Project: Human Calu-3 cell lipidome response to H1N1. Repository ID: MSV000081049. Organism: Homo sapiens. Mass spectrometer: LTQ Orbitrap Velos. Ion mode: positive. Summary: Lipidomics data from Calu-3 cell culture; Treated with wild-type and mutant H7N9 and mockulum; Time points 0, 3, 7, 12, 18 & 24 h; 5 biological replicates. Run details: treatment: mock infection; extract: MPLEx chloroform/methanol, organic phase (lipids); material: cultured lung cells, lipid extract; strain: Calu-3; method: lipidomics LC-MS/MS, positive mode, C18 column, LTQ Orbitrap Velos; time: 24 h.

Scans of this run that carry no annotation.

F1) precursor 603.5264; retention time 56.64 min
```text
- [93.0688, 280]
- [95.0845, 1000]
- [97.1001, 472]
- [107.0843, 242]
- [109.0999, 625]
- [111.1155, 201]
- [121.0997, 601]
- [123.1154, 226]
- [135.1151, 508]
- [149.1305, 269]
- [163.1460, 92]
- [247.2386, 103]
- [265.2491, 132]
- [603.5261, 80]
```

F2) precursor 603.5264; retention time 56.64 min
```text
- [135.0496, 61]
- [149.0482, 51]
- [151.1751, 30]
- [163.0903, 39]
- [165.1450, 31]
- [177.0921, 26]
- [247.2111, 217]
- [265.2132, 1000]
- [266.1847, 39]
- [303.2390, 28]
- [321.2395, 300]
- [323.3626, 22]
- [529.5400, 197]
- [547.5119, 36]
```

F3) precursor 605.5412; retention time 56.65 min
```text
- [93.0689, 72]
- [95.0845, 492]
- [97.1002, 268]
- [107.0844, 68]
- [109.1000, 364]
- [111.1156, 156]
- [121.0998, 235]
- [123.1155, 169]
- [135.1152, 219]
- [137.1309, 68]
- [149.1306, 108]
- [247.2389, 88]
- [265.2494, 237]
- [605.5414, 1000]
```

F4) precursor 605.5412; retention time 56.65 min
```text
- [135.0377, 75]
- [149.0872, 67]
- [165.1017, 54]
- [247.2221, 189]
- [248.2047, 119]
- [265.2097, 1000]
- [266.2128, 612]
- [267.2120, 267]
- [321.2383, 212]
- [322.2665, 184]
- [323.2694, 73]
- [530.5448, 150]
- [531.5550, 151]
- [549.4048, 75]
```

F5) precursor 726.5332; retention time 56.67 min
```text
- [337.2620, 214]
- [363.3838, 37]
- [364.2721, 94]
- [365.2610, 37]
- [388.2675, 77]
- [390.2719, 1000]
- [390.8727, 29]
- [585.5477, 137]
- [708.5784, 152]
```

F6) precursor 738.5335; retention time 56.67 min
```text
- [91.0532, 114]
- [93.0689, 95]
- [95.0844, 111]
- [107.0843, 95]
- [119.0841, 147]
- [121.0997, 107]
- [129.0531, 124]
- [133.0995, 111]
- [184.0708, 188]
- [203.1766, 216]
- [269.2227, 102]
- [280.2964, 192]
- [361.2694, 1000]
- [378.2720, 403]
```

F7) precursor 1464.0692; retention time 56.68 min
```text
- [578.5131, 102]
- [603.7515, 90]
- [604.8700, 139]
- [693.6313, 127]
- [704.6664, 118]
- [718.7572, 239]
- [719.6324, 148]
- [732.6780, 1000]
- [744.7134, 180]
- [745.7337, 448]
- [746.7701, 231]
- [758.6881, 90]
- [760.7797, 162]
- [943.7032, 119]
```

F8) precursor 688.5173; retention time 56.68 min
```text
- [95.0845, 68]
- [97.1001, 46]
- [109.0999, 37]
- [121.0997, 61]
- [135.1151, 72]
- [149.1305, 36]
- [252.2652, 36]
- [266.2807, 97]
- [299.2540, 35]
- [311.2541, 62]
- [325.2698, 1000]
- [339.2850, 441]
- [350.2411, 65]
- [364.2567, 153]
```

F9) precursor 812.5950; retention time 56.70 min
```text
- [183.9727, 1000]
- [185.0583, 208]
- [186.1458, 99]
- [207.9813, 129]
- [209.9165, 32]
- [525.3505, 26]
- [605.6414, 174]
- [627.6207, 48]
- [631.8531, 30]
- [714.5684, 155]
- [725.6622, 88]
- [752.7455, 35]
- [753.5643, 261]
- [794.7228, 40]
```

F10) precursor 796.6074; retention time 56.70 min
```text
- [184.0445, 1000]
- [185.0374, 201]
- [186.0270, 33]
- [343.3254, 22]
- [589.4601, 70]
- [616.6604, 21]
- [634.6299, 27]
- [653.6147, 138]
- [655.6002, 314]
- [737.5127, 217]
- [753.8496, 27]
- [761.5580, 33]
```

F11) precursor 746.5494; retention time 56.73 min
```text
- [184.0709, 1000]
- [185.0744, 138]
- [186.0751, 39]
- [605.5329, 125]
```

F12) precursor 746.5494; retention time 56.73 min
```text
- [184.0275, 186]
- [185.0333, 34]
- [603.5959, 80]
- [604.5945, 120]
- [605.5815, 1000]
```

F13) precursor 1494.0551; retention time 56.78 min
```text
- [706.6890, 155]
- [707.6667, 142]
- [732.6701, 954]
- [733.6466, 1000]
- [734.6210, 442]
- [746.6978, 115]
- [747.6485, 111]
- [760.6290, 959]
- [761.6257, 618]
- [774.6281, 168]
- [775.6049, 171]
- [786.5881, 138]
- [787.7192, 146]
- [943.7242, 161]
```

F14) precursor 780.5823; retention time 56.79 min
```text
- [184.1004, 1000]
- [304.2961, 121]
- [333.8013, 189]
- [467.3875, 111]
- [480.3545, 181]
- [512.4358, 164]
- [553.9508, 79]
- [597.5682, 241]
- [600.7047, 302]
- [639.9455, 116]
- [721.4540, 458]
- [737.4661, 238]
- [768.2899, 166]
- [769.0480, 100]
```

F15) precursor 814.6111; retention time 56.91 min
```text
- [183.9772, 1000]
- [185.1030, 231]
- [186.0182, 106]
- [508.3975, 37]
- [629.6416, 63]
- [673.5758, 74]
- [755.5165, 88]
- [771.5304, 101]
- [796.5061, 21]
```

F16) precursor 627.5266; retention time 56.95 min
```text
- [91.0532, 294]
- [93.0688, 174]
- [95.0845, 458]
- [97.1001, 153]
- [105.0687, 240]
- [107.0843, 122]
- [109.0999, 264]
- [119.0841, 336]
- [123.1154, 139]
- [131.0840, 122]
- [133.0995, 258]
- [203.1766, 235]
- [341.3009, 1000]
- [627.5258, 284]
```

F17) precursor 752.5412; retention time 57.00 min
```text
- [91.0532, 845]
- [93.0688, 1000]
- [95.0844, 853]
- [105.0686, 570]
- [107.0843, 564]
- [117.0684, 381]
- [119.0841, 689]
- [121.0996, 458]
- [131.0838, 539]
- [133.0993, 413]
- [266.2803, 651]
- [267.2847, 544]
- [363.2847, 664]
- [388.2881, 473]
```

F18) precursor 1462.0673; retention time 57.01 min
```text
- [577.4445, 292]
- [603.5597, 437]
- [604.6780, 187]
- [703.6902, 124]
- [706.9921, 125]
- [718.6047, 1000]
- [719.6624, 404]
- [732.7467, 249]
- [733.8040, 231]
- [743.5825, 124]
- [744.6928, 813]
- [770.7807, 153]
- [771.5540, 488]
- [1404.1498, 141]
```

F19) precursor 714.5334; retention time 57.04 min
```text
- [95.0844, 58]
- [97.1001, 41]
- [109.0999, 43]
- [121.0997, 49]
- [135.1151, 45]
- [280.2961, 31]
- [292.2959, 58]
- [311.2542, 60]
- [325.2697, 1000]
- [337.2695, 427]
- [339.2849, 429]
- [376.2566, 76]
- [378.2717, 70]
- [390.2719, 159]
```

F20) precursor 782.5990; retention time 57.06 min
```text
- [184.0901, 87]
- [317.3859, 34]
- [362.0094, 102]
- [419.8571, 98]
- [447.1930, 78]
- [481.1601, 101]
- [514.2603, 37]
- [596.9273, 29]
- [599.7689, 33]
- [641.4734, 59]
- [723.5984, 1000]
- [739.3401, 110]
- [768.4371, 38]
- [775.2565, 46]
```

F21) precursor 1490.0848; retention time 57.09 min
```text
- [605.6611, 416]
- [718.6349, 691]
- [719.7038, 685]
- [720.5664, 370]
- [732.6397, 749]
- [733.6260, 390]
- [744.6210, 510]
- [745.7238, 931]
- [746.6771, 486]
- [758.6735, 798]
- [770.6740, 749]
- [771.6438, 1000]
- [772.7168, 328]
- [786.7969, 574]
```

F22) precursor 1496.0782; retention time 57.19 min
```text
- [719.5579, 149]
- [720.7913, 172]
- [733.7412, 193]
- [734.6697, 710]
- [735.6381, 737]
- [748.6886, 276]
- [760.6755, 712]
- [761.7180, 1000]
- [762.7282, 318]
- [763.6894, 149]
- [774.7401, 295]
- [775.7035, 392]
- [776.5831, 323]
- [777.6671, 144]
```

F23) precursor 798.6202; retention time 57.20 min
```text
- [184.0719, 1000]
- [185.0349, 261]
- [185.9509, 231]
- [228.1851, 44]
- [418.1747, 59]
- [492.4554, 71]
- [530.4359, 39]
- [549.4368, 57]
- [605.6405, 47]
- [615.2540, 117]
- [655.6597, 79]
- [711.7023, 50]
- [739.6025, 229]
- [755.5641, 178]
```

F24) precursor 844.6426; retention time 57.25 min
```text
- [163.1691, 56]
- [184.1703, 204]
- [309.3377, 135]
- [462.4624, 98]
- [464.2858, 163]
- [545.7753, 97]
- [587.4922, 84]
- [591.1544, 84]
- [703.6761, 85]
- [746.6323, 62]
- [785.7565, 1000]
- [806.3438, 57]
- [826.7788, 78]
- [831.8159, 72]
```

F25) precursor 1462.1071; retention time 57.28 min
```text
- [717.5770, 26]
- [718.6131, 924]
- [719.5803, 41]
- [732.6263, 93]
- [744.5911, 1000]
- [758.6132, 166]
- [901.6591, 95]
- [927.7606, 88]
- [1403.2100, 44]
```

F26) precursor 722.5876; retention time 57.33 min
```text
- [124.9984, 30]
- [184.0710, 1000]
- [185.0745, 251]
- [186.0751, 114]
```

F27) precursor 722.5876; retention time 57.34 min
```text
- [184.0744, 1000]
- [185.0714, 219]
- [186.0454, 225]
- [280.3005, 55]
- [465.4316, 21]
- [576.7373, 57]
- [597.6519, 27]
- [598.5720, 79]
- [599.7205, 31]
- [679.6055, 34]
```

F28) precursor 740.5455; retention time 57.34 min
```text
- [95.0845, 37]
- [109.1000, 26]
- [121.0997, 33]
- [135.1153, 25]
- [146.9799, 621]
- [184.0709, 25]
- [279.2648, 182]
- [361.2693, 44]
- [362.2725, 78]
- [363.2755, 39]
- [535.5016, 220]
- [557.4832, 132]
- [681.4739, 1000]
- [740.5465, 252]
```

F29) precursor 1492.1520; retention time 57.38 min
```text
- [718.6194, 812]
- [720.6487, 193]
- [721.6813, 212]
- [732.5955, 161]
- [744.6278, 235]
- [745.6354, 316]
- [746.6498, 368]
- [747.6415, 220]
- [748.6825, 109]
- [770.6399, 296]
- [771.6410, 282]
- [772.6813, 111]
- [774.6134, 1000]
- [788.7125, 194]
```

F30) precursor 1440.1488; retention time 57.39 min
```text
- [718.6265, 308]
- [719.6761, 409]
- [720.6444, 1000]
- [721.6326, 529]
- [722.6266, 83]
- [732.6592, 57]
- [733.6338, 66]
- [734.6392, 136]
- [735.6569, 69]
- [901.6538, 30]
- [902.6975, 52]
- [903.6757, 76]
- [904.6516, 26]
- [1380.0753, 39]
```

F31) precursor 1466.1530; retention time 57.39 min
```text
- [718.6031, 78]
- [719.6196, 93]
- [720.6586, 810]
- [721.6134, 1000]
- [722.6068, 285]
- [734.6442, 98]
- [735.6749, 106]
- [744.6338, 499]
- [745.6198, 645]
- [746.6115, 333]
- [748.5853, 68]
- [758.7860, 98]
- [759.6370, 112]
- [928.7416, 95]
```

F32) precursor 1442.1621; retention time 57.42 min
```text
- [719.7205, 45]
- [720.6414, 744]
- [721.6420, 1000]
- [722.6336, 349]
- [723.6133, 48]
- [734.5560, 159]
- [735.6595, 184]
- [736.7125, 46]
- [903.7469, 60]
- [904.7905, 75]
- [905.7291, 30]
- [1382.1869, 58]
- [1383.1605, 35]
```

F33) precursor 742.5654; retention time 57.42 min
```text
- [146.9799, 335]
- [184.0709, 254]
- [536.5055, 37]
- [537.5165, 349]
- [559.4982, 108]
- [682.4771, 191]
- [683.4890, 1000]
- [742.5615, 290]
```

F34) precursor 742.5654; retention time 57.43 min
```text
- [184.1017, 66]
- [417.4352, 62]
- [490.2792, 27]
- [502.3700, 109]
- [558.5166, 93]
- [559.4452, 57]
- [668.6129, 20]
- [682.5668, 385]
- [683.5739, 1000]
- [684.4530, 212]
```

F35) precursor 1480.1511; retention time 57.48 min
```text
- [718.5912, 231]
- [719.6313, 189]
- [720.6429, 1000]
- [721.6400, 267]
- [734.6805, 200]
- [735.6093, 115]
- [745.6022, 87]
- [758.6379, 328]
- [759.6131, 336]
- [760.6301, 735]
- [761.6162, 259]
- [773.6553, 103]
- [774.7260, 137]
- [943.6106, 84]
```

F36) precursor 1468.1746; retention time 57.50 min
```text
- [720.5831, 627]
- [721.6441, 1000]
- [722.6541, 657]
- [723.6348, 316]
- [734.7040, 97]
- [735.6749, 106]
- [736.6471, 108]
- [745.6514, 240]
- [746.6336, 621]
- [747.6598, 887]
- [748.6591, 526]
- [760.6949, 123]
- [931.6787, 90]
- [1409.2098, 114]
```

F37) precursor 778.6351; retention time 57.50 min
```text
- [112.9102, 36]
- [146.9803, 44]
- [162.1499, 38]
- [184.0708, 1000]
- [185.0742, 374]
- [186.0751, 370]
- [187.0785, 81]
- [261.0323, 38]
- [520.5453, 36]
- [574.3990, 36]
- [584.4937, 40]
- [632.9732, 31]
- [670.7575, 35]
- [677.6885, 42]
```

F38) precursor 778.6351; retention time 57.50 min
```text
- [184.0136, 151]
- [185.0606, 620]
- [390.4048, 733]
- [392.4547, 521]
- [484.0375, 231]
- [490.3707, 157]
- [497.3248, 810]
- [505.0702, 257]
- [523.3335, 1000]
- [596.4308, 164]
- [637.6684, 327]
- [719.8354, 490]
- [735.8545, 271]
- [760.6212, 876]
```

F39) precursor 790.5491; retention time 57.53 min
```text
- [164.0059, 41]
- [184.0707, 1000]
- [185.0742, 159]
- [186.0749, 155]
- [187.0786, 20]
- [605.5388, 50]
- [627.5259, 24]
- [649.5070, 82]
```

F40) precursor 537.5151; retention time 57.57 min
```text
- [95.0844, 36]
- [109.0999, 24]
- [239.2328, 21]
- [281.2917, 212]
- [282.2753, 1000]
- [299.3018, 268]
- [537.5181, 31]
```

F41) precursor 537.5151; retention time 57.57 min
```text
- [99.0850, 80]
- [125.0167, 128]
- [127.0695, 115]
- [141.0851, 78]
- [155.0915, 380]
- [165.1772, 150]
- [169.1855, 98]
- [225.2462, 646]
- [226.1868, 81]
- [239.2213, 51]
- [263.3190, 364]
- [281.3107, 1000]
- [297.3148, 337]
- [519.6533, 43]
```

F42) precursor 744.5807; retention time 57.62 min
```text
- [184.0175, 1000]
- [480.3876, 26]
- [504.3824, 106]
- [603.6146, 316]
- [684.6062, 32]
```

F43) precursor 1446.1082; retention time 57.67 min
```text
- [120.8314, 52]
- [184.0705, 1000]
- [185.0741, 272]
- [186.0763, 234]
- [248.2812, 50]
- [327.3810, 58]
- [347.3484, 62]
- [505.3791, 63]
- [692.9793, 55]
- [736.7994, 57]
- [908.1133, 67]
- [964.9576, 51]
- [1298.1370, 303]
- [1417.8910, 72]
```

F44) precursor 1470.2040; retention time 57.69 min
```text
- [124.9981, 39]
- [184.0707, 1000]
- [185.0743, 211]
- [186.0750, 102]
```

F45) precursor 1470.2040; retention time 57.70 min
```text
- [720.6182, 269]
- [721.6647, 773]
- [722.6724, 849]
- [723.6845, 558]
- [724.7016, 134]
- [736.8220, 129]
- [737.7805, 129]
- [746.7430, 284]
- [747.6478, 705]
- [748.6648, 1000]
- [749.6799, 544]
- [750.7445, 144]
- [762.7240, 168]
- [1410.0326, 132]
```

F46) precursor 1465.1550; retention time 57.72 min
```text
- [718.6083, 146]
- [720.6495, 1000]
- [721.5806, 110]
- [734.5853, 161]
- [744.6925, 737]
- [745.6071, 58]
- [746.6581, 323]
- [758.6693, 133]
- [759.7133, 39]
- [927.8320, 48]
- [929.9352, 42]
- [1282.7671, 41]
- [1386.9873, 38]
- [1405.0968, 59]
```

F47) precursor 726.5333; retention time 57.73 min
```text
- [363.2991, 519]
- [364.2513, 754]
- [384.2640, 451]
- [439.9297, 735]
- [462.7925, 433]
- [475.0728, 403]
- [481.0303, 696]
- [561.2227, 530]
- [602.5367, 354]
- [624.4989, 413]
- [670.3611, 692]
- [691.3202, 1000]
- [708.7306, 756]
- [712.7598, 469]
```

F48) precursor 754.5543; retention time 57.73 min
```text
- [91.0532, 263]
- [93.0688, 437]
- [95.0844, 455]
- [105.0687, 290]
- [107.0843, 270]
- [109.0998, 206]
- [119.0839, 240]
- [121.0999, 307]
- [266.2806, 489]
- [267.2839, 425]
- [365.2596, 251]
- [389.3000, 495]
- [390.3037, 1000]
- [391.3065, 767]
```

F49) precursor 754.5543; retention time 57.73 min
```text
- [364.2842, 1000]
- [365.2986, 742]
- [366.3732, 126]
- [389.3044, 189]
- [390.3109, 257]
- [391.4748, 233]
- [563.8407, 135]
- [611.8610, 98]
- [672.4463, 87]
- [683.3267, 99]
- [724.0858, 220]
- [726.1833, 155]
- [735.6113, 354]
- [736.8269, 240]
```

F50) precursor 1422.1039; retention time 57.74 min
```text
- [535.1592, 389]
- [546.4386, 333]
- [590.7290, 369]
- [752.7435, 328]
- [769.1145, 281]
- [778.9283, 278]
- [844.6918, 365]
- [921.4417, 391]
- [951.2352, 341]
- [1023.3964, 296]
- [1068.6343, 331]
- [1286.9314, 410]
- [1387.2892, 449]
- [1422.1204, 1000]
```

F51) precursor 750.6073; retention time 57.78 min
```text
- [124.9984, 30]
- [184.0710, 1000]
- [185.0745, 462]
- [186.0752, 454]
- [187.0788, 96]
```

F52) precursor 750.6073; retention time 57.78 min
```text
- [184.0944, 1000]
- [185.0679, 625]
- [186.1009, 448]
- [187.0706, 124]
- [364.2802, 134]
- [390.2986, 117]
- [456.1788, 37]
- [485.3182, 62]
- [512.8063, 49]
- [626.5507, 42]
- [627.7105, 37]
- [653.5327, 55]
- [707.6320, 37]
- [708.3214, 78]
```

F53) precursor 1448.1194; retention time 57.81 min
```text
- [475.4722, 210]
- [552.3315, 241]
- [791.6587, 210]
- [1171.2914, 221]
- [1217.9095, 217]
- [1234.4844, 338]
- [1245.4293, 315]
- [1246.8779, 225]
- [1249.5784, 243]
- [1355.0309, 246]
- [1370.0746, 242]
- [1393.9323, 215]
- [1441.6704, 1000]
- [1444.2938, 321]
```

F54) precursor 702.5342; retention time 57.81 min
```text
- [95.0845, 49]
- [97.1001, 34]
- [109.0999, 34]
- [121.0997, 35]
- [135.1152, 36]
- [149.1307, 25]
- [247.2390, 26]
- [265.2493, 40]
- [266.2809, 93]
- [292.2959, 21]
- [313.2699, 237]
- [339.2851, 1000]
- [364.2569, 162]
- [390.2719, 32]
```

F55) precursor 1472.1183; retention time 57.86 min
```text
- [721.7333, 174]
- [722.7325, 591]
- [723.7592, 666]
- [724.7689, 434]
- [736.7258, 164]
- [747.7419, 596]
- [748.6531, 630]
- [749.7074, 1000]
- [750.6918, 361]
- [762.7423, 200]
- [763.6161, 214]
- [1302.1610, 273]
- [1392.8468, 370]
- [1402.5973, 199]
```

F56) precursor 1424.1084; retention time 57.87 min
```text
- [678.4177, 508]
- [704.5280, 604]
- [722.0366, 439]
- [904.5054, 405]
- [1183.7340, 462]
- [1265.3356, 333]
- [1280.2815, 300]
- [1356.0594, 333]
- [1385.5034, 437]
- [1401.6890, 1000]
- [1402.4930, 380]
- [1409.4196, 521]
- [1419.1735, 382]
- [1420.7614, 335]
```

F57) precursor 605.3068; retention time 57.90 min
```text
- [159.0784, 106]
- [193.0387, 86]
- [213.1609, 115]
- [215.1401, 264]
- [223.0488, 273]
- [241.0592, 82]
- [243.1711, 100]
- [271.2021, 538]
- [279.1109, 1000]
- [297.1212, 147]
- [335.1729, 364]
- [343.0816, 91]
- [361.0922, 69]
- [605.3069, 366]
```

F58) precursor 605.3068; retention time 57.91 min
```text
- [241.1087, 237]
- [265.2655, 209]
- [267.2883, 251]
- [279.1168, 1000]
- [296.8841, 249]
- [321.3298, 226]
- [335.2123, 289]
- [341.3838, 200]
- [342.3916, 363]
- [343.1199, 193]
- [437.2085, 205]
- [493.3411, 445]
- [525.2584, 208]
- [549.2783, 523]
```

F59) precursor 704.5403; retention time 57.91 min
```text
- [95.0844, 165]
- [96.0878, 111]
- [97.1000, 118]
- [109.0997, 140]
- [121.0999, 126]
- [135.1148, 118]
- [184.0708, 1000]
- [266.2800, 224]
- [267.2841, 214]
- [314.2745, 91]
- [339.2849, 429]
- [340.2883, 701]
- [341.2915, 462]
- [365.2612, 93]
```

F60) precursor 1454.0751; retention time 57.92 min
```text
- [576.7959, 351]
- [693.5360, 348]
- [707.7058, 547]
- [719.7577, 362]
- [720.7726, 1000]
- [721.6786, 640]
- [733.4442, 515]
- [735.6304, 264]
- [746.6933, 498]
- [747.5245, 375]
- [1142.1516, 309]
- [1154.9132, 283]
- [1215.5784, 232]
- [1399.4557, 406]
```

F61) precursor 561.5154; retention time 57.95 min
```text
- [93.0688, 210]
- [95.0844, 469]
- [97.0636, 250]
- [97.1000, 279]
- [107.0843, 210]
- [109.0999, 322]
- [111.1157, 73]
- [121.0997, 417]
- [123.1155, 121]
- [135.1150, 308]
- [149.1308, 112]
- [279.2646, 1000]
- [543.5086, 70]
- [561.5214, 158]
```

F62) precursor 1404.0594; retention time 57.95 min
```text
- [525.1788, 557]
- [742.8342, 561]
- [752.8178, 513]
- [870.7780, 805]
- [1020.3656, 545]
- [1055.7861, 543]
- [1268.8295, 776]
- [1270.3103, 504]
- [1273.8490, 518]
- [1276.4326, 482]
- [1308.9340, 547]
- [1321.9148, 1000]
- [1375.3831, 495]
- [1402.0850, 633]
```

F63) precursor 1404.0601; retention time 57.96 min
```text
- [340.0159, 462]
- [573.1615, 445]
- [647.5892, 411]
- [702.5302, 1000]
- [806.8877, 408]
- [838.3555, 537]
- [1063.8785, 788]
- [1119.2463, 388]
- [1137.0792, 492]
- [1238.6610, 454]
- [1295.0107, 404]
- [1325.6923, 584]
- [1358.3915, 502]
- [1400.4777, 715]
```

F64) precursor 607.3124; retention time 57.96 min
```text
- [223.0485, 20]
- [224.0517, 16]
- [279.1107, 129]
- [280.1141, 146]
- [281.1165, 82]
- [297.1201, 21]
- [298.1251, 21]
- [299.1266, 17]
- [335.1732, 17]
- [336.1760, 33]
- [337.1789, 27]
- [495.1902, 36]
- [551.2523, 33]
- [607.3132, 1000]
```

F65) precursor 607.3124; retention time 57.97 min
```text
- [223.0085, 222]
- [225.1314, 274]
- [241.0311, 280]
- [242.0695, 225]
- [279.1508, 672]
- [280.1081, 723]
- [281.1825, 330]
- [298.2029, 412]
- [299.1446, 271]
- [335.1900, 251]
- [336.3224, 414]
- [494.2772, 420]
- [495.2427, 858]
- [551.3163, 1000]
```

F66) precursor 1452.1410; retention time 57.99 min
```text
- [394.7376, 544]
- [459.3591, 545]
- [897.3833, 549]
- [1102.7257, 504]
- [1201.2556, 562]
- [1260.0444, 1000]
- [1275.2472, 442]
- [1277.8896, 467]
- [1308.9739, 585]
- [1314.3439, 423]
- [1363.6990, 503]
- [1388.9630, 677]
- [1408.7295, 868]
- [1409.5674, 462]
```

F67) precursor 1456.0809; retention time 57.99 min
```text
- [720.5916, 203]
- [721.4235, 208]
- [837.2980, 195]
- [882.0392, 216]
- [1101.3877, 327]
- [1173.3154, 461]
- [1303.9996, 200]
- [1323.6865, 185]
- [1324.7815, 245]
- [1339.4832, 210]
- [1384.2344, 1000]
- [1415.0631, 214]
- [1436.3967, 433]
- [1441.2614, 258]
```

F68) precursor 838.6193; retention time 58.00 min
```text
- [184.0534, 1000]
- [222.0410, 322]
- [224.0123, 122]
- [460.7982, 143]
- [557.4015, 169]
- [565.4797, 267]
- [580.3007, 121]
- [605.8000, 180]
- [674.4386, 141]
- [712.1161, 121]
- [718.8318, 123]
- [735.4230, 123]
- [739.6115, 142]
- [835.7216, 160]
```

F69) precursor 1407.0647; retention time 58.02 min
```text
- [310.8455, 332]
- [339.1902, 1000]
- [364.2641, 297]
- [416.3233, 294]
- [505.8164, 298]
- [636.8220, 402]
- [690.4335, 592]
- [703.6869, 778]
- [839.4714, 269]
- [930.7229, 354]
- [1329.4587, 315]
- [1333.4636, 276]
- [1369.8994, 509]
- [1375.0575, 496]
```

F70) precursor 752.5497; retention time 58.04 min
```text
- [266.3044, 36]
- [361.3335, 24]
- [363.2910, 40]
- [364.2374, 1000]
- [389.3152, 450]
- [390.2839, 171]
- [392.2710, 144]
- [734.5781, 237]
```

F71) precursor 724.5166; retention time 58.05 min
```text
- [95.0843, 148]
- [120.9646, 751]
- [121.0996, 143]
- [135.1150, 136]
- [164.0061, 904]
- [184.0707, 1000]
- [185.0742, 426]
- [186.0751, 323]
- [279.2645, 414]
- [386.2378, 213]
- [441.2316, 296]
- [561.5161, 203]
- [583.4964, 215]
- [681.4731, 501]
```

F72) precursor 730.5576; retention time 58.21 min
```text
- [95.0843, 21]
- [184.0710, 542]
- [265.2499, 22]
- [266.2528, 24]
- [292.2967, 28]
- [293.3004, 40]
- [339.2852, 644]
- [340.2885, 1000]
- [341.2917, 597]
- [390.2723, 111]
- [391.2760, 176]
- [392.2784, 107]
- [712.5437, 24]
```

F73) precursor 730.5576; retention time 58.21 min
```text
- [184.1715, 554]
- [362.4200, 488]
- [390.4135, 541]
- [391.3782, 1000]
- [464.1614, 492]
- [577.5509, 885]
- [593.2979, 714]
- [611.2898, 822]
- [649.5488, 574]
- [675.6497, 930]
```

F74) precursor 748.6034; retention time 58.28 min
```text
- [184.0398, 1000]
- [185.0200, 300]
- [186.0397, 114]
```

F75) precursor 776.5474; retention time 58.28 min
```text
- [124.9991, 31]
- [184.0707, 1000]
- [185.0743, 433]
- [186.0751, 260]
- [187.0784, 67]
- [198.9394, 24]
- [242.2222, 25]
- [294.3124, 73]
- [297.9808, 23]
- [301.8427, 24]
- [385.2676, 256]
- [418.6601, 22]
- [545.1117, 25]
- [707.2041, 25]
```

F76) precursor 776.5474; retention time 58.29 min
```text
- [184.0165, 65]
- [185.0179, 32]
- [186.0227, 28]
- [385.2875, 370]
- [392.3025, 1000]
- [591.6808, 92]
- [733.6334, 21]
- [758.6542, 201]
```

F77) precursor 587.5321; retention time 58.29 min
```text
- [91.0533, 193]
- [93.0688, 353]
- [95.0844, 1000]
- [97.0637, 228]
- [97.1002, 335]
- [107.0841, 319]
- [109.0998, 562]
- [119.0841, 234]
- [121.0996, 609]
- [123.1154, 209]
- [133.0992, 271]
- [135.1150, 465]
- [305.2800, 274]
- [587.5331, 331]
```

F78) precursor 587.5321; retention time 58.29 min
```text
- [189.1717, 152]
- [247.2549, 168]
- [264.3275, 427]
- [265.1915, 285]
- [287.3143, 444]
- [305.2555, 1000]
- [316.8566, 180]
- [334.1262, 139]
- [493.7947, 165]
- [530.6963, 170]
- [541.3917, 175]
- [543.8689, 150]
- [569.5728, 937]
- [570.6275, 749]
```

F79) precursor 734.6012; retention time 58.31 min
```text
- [184.0259, 42]
- [266.3052, 330]
- [294.2582, 1000]
- [295.2906, 61]
- [296.3362, 53]
- [448.4654, 38]
- [478.7278, 45]
- [580.7341, 30]
- [588.5297, 66]
- [589.5604, 202]
- [601.1661, 23]
- [610.6653, 47]
- [611.6086, 224]
- [619.1710, 42]
```

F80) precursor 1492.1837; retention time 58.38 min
```text
- [720.6102, 99]
- [744.5984, 29]
- [745.7936, 76]
- [746.6357, 1000]
- [747.5526, 98]
- [760.7189, 161]
- [772.6388, 102]
- [786.7045, 29]
- [929.6615, 79]
- [1433.2385, 41]
```

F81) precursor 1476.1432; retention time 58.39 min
```text
- [631.6238, 359]
- [720.9327, 340]
- [724.5780, 365]
- [728.5146, 366]
- [731.6371, 427]
- [732.6422, 383]
- [744.6398, 281]
- [746.5673, 1000]
- [747.8298, 440]
- [748.6899, 477]
- [770.6187, 406]
- [772.6997, 947]
- [774.5620, 841]
- [1341.4656, 359]
```

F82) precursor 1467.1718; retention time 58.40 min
```text
- [720.5778, 979]
- [721.5946, 332]
- [734.7079, 149]
- [735.6858, 57]
- [746.6301, 1000]
- [747.5935, 346]
- [748.5852, 27]
- [760.6274, 149]
- [761.7338, 49]
- [903.6902, 68]
- [929.6605, 72]
- [930.7964, 31]
- [1407.2166, 53]
- [1408.1886, 47]
```

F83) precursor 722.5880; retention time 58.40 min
```text
- [184.0127, 1000]
- [186.1315, 147]
- [215.9864, 74]
- [268.3359, 148]
- [279.2579, 76]
- [304.3031, 93]
- [317.7710, 113]
- [357.1582, 73]
- [358.2731, 243]
- [501.7421, 103]
- [599.8063, 269]
- [634.3600, 109]
- [642.9050, 104]
- [697.3123, 72]
```

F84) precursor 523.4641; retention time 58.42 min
```text
- [95.0845, 499]
- [97.1001, 150]
- [109.0999, 362]
- [111.1155, 108]
- [123.1154, 230]
- [125.1307, 20]
- [137.1308, 117]
- [151.1460, 36]
- [193.1923, 32]
- [211.2027, 195]
- [221.2235, 28]
- [239.2337, 128]
- [523.4650, 1000]
```

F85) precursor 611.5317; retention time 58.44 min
```text
- [91.0529, 165]
- [93.0687, 292]
- [95.0843, 491]
- [97.0636, 187]
- [97.0998, 136]
- [105.0685, 173]
- [107.0842, 240]
- [109.0998, 280]
- [119.0841, 170]
- [121.0995, 402]
- [135.1149, 236]
- [283.2593, 156]
- [307.2952, 1000]
- [611.5282, 530]
```

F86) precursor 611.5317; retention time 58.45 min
```text
- [203.1958, 95]
- [267.3130, 79]
- [269.1968, 118]
- [283.3376, 124]
- [285.3275, 166]
- [287.2760, 102]
- [289.3247, 95]
- [305.3766, 89]
- [307.2838, 1000]
- [453.4979, 140]
- [519.5923, 335]
- [521.4883, 82]
- [537.5856, 196]
- [593.5784, 318]
```

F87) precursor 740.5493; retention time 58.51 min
```text
- [95.0844, 50]
- [109.1000, 39]
- [121.0997, 41]
- [135.1152, 36]
- [184.0708, 27]
- [266.2807, 35]
- [271.2384, 41]
- [280.2960, 34]
- [351.2845, 37]
- [363.2848, 673]
- [364.2566, 172]
- [377.3004, 1000]
- [378.2721, 151]
- [681.4730, 60]
```

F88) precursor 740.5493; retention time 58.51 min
```text
- [204.0326, 344]
- [218.8469, 479]
- [295.0962, 461]
- [311.1218, 259]
- [314.7994, 296]
- [342.2108, 461]
- [364.6572, 1000]
- [409.4384, 350]
- [421.9106, 323]
- [571.5862, 328]
- [649.0177, 556]
- [681.4625, 757]
- [706.2212, 333]
- [710.8644, 320]
```

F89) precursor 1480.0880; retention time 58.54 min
```text
- [720.6843, 390]
- [721.5607, 94]
- [732.6260, 147]
- [733.6561, 166]
- [734.6377, 969]
- [735.9650, 105]
- [746.6451, 1000]
- [747.7799, 304]
- [748.7499, 213]
- [752.5816, 182]
- [760.7173, 348]
- [761.6814, 109]
- [917.5933, 107]
- [1421.2086, 215]
```

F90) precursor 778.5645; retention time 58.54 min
```text
- [91.0532, 204]
- [93.0689, 215]
- [95.0845, 273]
- [105.0685, 189]
- [119.0840, 217]
- [121.0997, 166]
- [133.0997, 174]
- [184.0710, 236]
- [294.3121, 243]
- [361.2704, 376]
- [387.2849, 1000]
- [389.3001, 460]
- [392.2866, 201]
- [418.3045, 195]
```

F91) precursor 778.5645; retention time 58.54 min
```text
- [361.2626, 181]
- [364.2397, 94]
- [387.3657, 406]
- [389.3205, 172]
- [390.2473, 473]
- [392.2811, 950]
- [393.2640, 51]
- [415.3110, 52]
- [418.2962, 1000]
- [637.6248, 684]
- [735.6304, 34]
- [749.6250, 30]
- [760.5742, 485]
- [761.5504, 23]
```
